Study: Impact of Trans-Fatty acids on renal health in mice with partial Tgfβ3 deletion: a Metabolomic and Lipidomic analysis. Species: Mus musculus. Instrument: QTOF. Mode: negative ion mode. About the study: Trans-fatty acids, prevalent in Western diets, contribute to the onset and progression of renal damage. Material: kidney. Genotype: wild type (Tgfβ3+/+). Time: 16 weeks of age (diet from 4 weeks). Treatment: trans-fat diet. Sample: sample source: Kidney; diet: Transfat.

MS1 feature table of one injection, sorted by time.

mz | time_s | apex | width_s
1024.659 | 1015 | 1.1e3 | 12
812.385 | 1016 | 2.1e3 | 17
968.575 | 1016 | 1.2e3 | 43
832.442 | 1017 | 2.1e3 | 18
932.598 | 1017 | 1.6e3 | 46
688.588 | 1017 | 1.5e3 | 17
1178.776 | 1017 | 1.2e3 | 15
974.567 | 1018 | 1.1e3 | 36
820.064 | 1018 | 1.1e3 | 74
898.631 | 1019 | 1.8e3 | 34
1036.156 | 1020 | 2.5e3 | 203
835.621 | 1020 | 1.6e3 | 70
906.613 | 1020 | 1.4e3 | 28
800.558 | 1021 | 1.6e3 | 28
327.185 | 1021 | 1.2e3 | 169
975.571 | 1021 | 1.0e3 | 36
307.969 | 1021 | 1.0e3 | 4
239.905 | 1021 | 1.0e3 | 101
430.008 | 1022 | 1.2e3 | 91
897.631 | 1023 | 3.1e3 | 33
339.988 | 1023 | 2.8e3 | 419
933.602 | 1023 | 1.1e3 | 37
255.942 | 1023 | 9.6e2 | 13
901.596 | 1024 | 1.9e3 | 44
892.086 | 1024 | 1.4e3 | 178
967.104 | 1025 | 2.1e3 | 144
236.949 | 1025 | 1.3e3 | 74
965.618 | 1025 | 9.4e2 | 28
1009.553 | 1026 | 9.4e2 | 21
866.622 | 1027 | 3.1e3 | 102
770.569 | 1027 | 2.1e3 | 27
1038.153 | 1027 | 1.9e3 | 204
702.544 | 1027 | 1.3e3 | 20
968.101 | 1028 | 2.3e3 | 122
608.038 | 1028 | 1.7e3 | 397
592.053 | 1028 | 9.4e2 | 61
1198.803 | 1029 | 9.4e2 | 7
746.045 | 1030 | 1.1e3 | 54
966.099 | 1031 | 2.7e3 | 52
1024.171 | 1031 | 1.5e3 | 174
